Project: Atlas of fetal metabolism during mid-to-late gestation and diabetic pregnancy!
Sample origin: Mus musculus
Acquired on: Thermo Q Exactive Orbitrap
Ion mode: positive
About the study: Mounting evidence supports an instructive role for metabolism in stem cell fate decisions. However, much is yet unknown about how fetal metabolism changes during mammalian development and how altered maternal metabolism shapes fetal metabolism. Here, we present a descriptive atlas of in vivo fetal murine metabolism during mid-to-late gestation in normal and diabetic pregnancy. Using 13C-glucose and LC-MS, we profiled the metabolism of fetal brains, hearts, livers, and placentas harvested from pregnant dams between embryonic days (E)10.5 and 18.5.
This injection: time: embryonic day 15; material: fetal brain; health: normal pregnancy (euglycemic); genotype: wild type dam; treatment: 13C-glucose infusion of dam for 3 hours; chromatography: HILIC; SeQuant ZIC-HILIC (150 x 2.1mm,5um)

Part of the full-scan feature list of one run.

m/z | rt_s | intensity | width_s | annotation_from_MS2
70.066 | 355 | 1.5e6 | 19 |
138.052 | 355 | 9.8e5 | 22 |
117.068 | 355 | 9.3e5 | 25 |
116.077 | 355 | 8.6e5 | 16 |
116.054 | 355 | 7.3e5 | 25 |
116.078 | 355 | 4.7e5 | 34 |
117.074 | 359 | 2.1e7 | 18 |
116.038 | 359 | 2.0e6 | 28 |
116.104 | 359 | 1.5e6 | 34 |
327.157 | 362 | 2.0e6 | 41 |
116.058 | 362 | 1.7e6 | 22 |
133.061 | 362 | 1.1e6 | 28 |
116.103 | 362 | 8.1e5 | 15 |
116.082 | 362 | 6.7e5 | 34 |
136.076 | 362 | 6.0e5 | 22 |
248.123 | 362 | 4.2e5 | 25 |
115.050 | 362 | 3.3e5 | 28 |
182.081 | 365 | 8.1e6 | 28 | C9H12NO3+
116.084 | 365 | 1.5e6 | 31 |
116.088 | 365 | 5.4e5 | 25 |
165.054 | 365 | 5.1e5 | 31 |
116.063 | 365 | 4.4e5 | 25 |
116.080 | 365 | 3.6e5 | 22 |
162.165 | 365 | 3.1e5 | 15 |
162.112 | 368 | 8.7e7 | 9 |
160.133 | 368 | 1.5e7 | 12 |
146.081 | 368 | 8.0e5 | 25 | C6H12NO3+
143.081 | 368 | 4.8e5 | 25 |
161.092 | 368 | 4.1e5 | 25 |
350.101 | 368 | 2.2e5 | 25 |
162.105 | 371 | 1.0e6 | 25 |
162.107 | 371 | 9.9e5 | 25 |
162.083 | 371 | 2.6e5 | 12 |
162.101 | 371 | 2.3e5 | 22 |
162.112 | 374 | 1.4e8 | 19 | C7H16NO3+
160.133 | 374 | 2.4e7 | 16 |
122.081 | 374 | 1.8e6 | 28 |
116.075 | 374 | 7.0e5 | 13 |
116.059 | 374 | 4.0e5 | 31 |
162.118 | 377 | 2.3e6 | 16 |
146.117 | 377 | 2.0e6 | 22 | C7H16NO2+
162.167 | 377 | 1.2e6 | 13 |
162.089 | 377 | 8.8e5 | 25 |
166.053 | 377 | 7.1e5 | 25 |
163.109 | 377 | 4.5e5 | 25 |
162.123 | 377 | 3.1e5 | 13 |
203.139 | 377 | 2.7e5 | 22 |
116.076 | 377 | 2.5e5 | 9 |
175.108 | 380 | 6.7e6 | 22 |
385.128 | 380 | 8.8e5 | 22 | C14H20N6O5S [M+H]+
162.056 | 380 | 7.5e5 | 13 |
197.089 | 380 | 5.2e5 | 22 |
162.103 | 380 | 3.1e5 | 25 |
162.126 | 383 | 2.1e5 | 28 |
104.071 | 387 | 3.1e6 | 16 |
162.091 | 387 | 5.4e5 | 16 |
130.086 | 387 | 3.1e5 | 26 | C6H12NO2+
247.057 | 390 | 5.1e5 | 19 |
284.133 | 390 | 4.5e5 | 29 |
315.158 | 390 | 2.3e5 | 44 |
322.106 | 400 | 3.2e5 | 22 |
349.117 | 403 | 5.3e6 | 25 | C12H21N4O6S+
205.068 | 403 | 7.4e5 | 22 |
102.055 | 403 | 5.3e5 | 10 |
276.191 | 409 | 6.1e5 | 22 |
148.097 | 409 | 4.6e5 | 25 |
212.095 | 412 | 2.3e7 | 47 | C7H18NO4S+
191.102 | 412 | 1.6e6 | 19 |
229.118 | 412 | 9.5e5 | 54 |
142.047 | 412 | 7.6e5 | 19 |
120.050 | 412 | 5.0e5 | 12 |
120.101 | 412 | 4.9e5 | 18 |
120.069 | 412 | 2.5e5 | 15 |
120.066 | 415 | 5.8e7 | 18 | C4H10NO3+
102.055 | 415 | 3.4e6 | 18 |
121.069 | 415 | 2.5e6 | 18 |
263.073 | 415 | 1.2e6 | 18 |
74.061 | 415 | 1.1e6 | 18 |
331.153 | 415 | 7.6e5 | 22 |
194.084 | 415 | 4.2e5 | 308 |
290.134 | 415 | 3.9e5 | 18 |
360.149 | 415 | 2.8e5 | 15 |
219.047 | 415 | 2.2e5 | 12 |
120.052 | 418 | 4.9e5 | 15 |
247.140 | 418 | 2.9e5 | 19 |
120.029 | 418 | 2.7e5 | 15 |
219.134 | 418 | 2.6e5 | 16 |
174.087 | 418 | 2.3e5 | 19 |
132.066 | 421 | 8.5e6 | 9 |
280.091 | 421 | 1.3e6 | 12 | C8H20NO6P [M+Na]+
90.055 | 421 | 8.8e5 | 9 |
362.083 | 421 | 7.2e5 | 18 |
257.997 | 421 | 6.9e5 | 16 |
258.063 | 421 | 5.9e5 | 21 |
258.121 | 421 | 2.9e5 | 16 |
120.079 | 421 | 2.1e5 | 12 |
258.110 | 425 | 1.1e8 | 18 | C8H21NO6P+
133.074 | 425 | 2.1e6 | 15 |
261.120 | 425 | 7.1e5 | 18 |
336.087 | 425 | 6.3e5 | 16 |
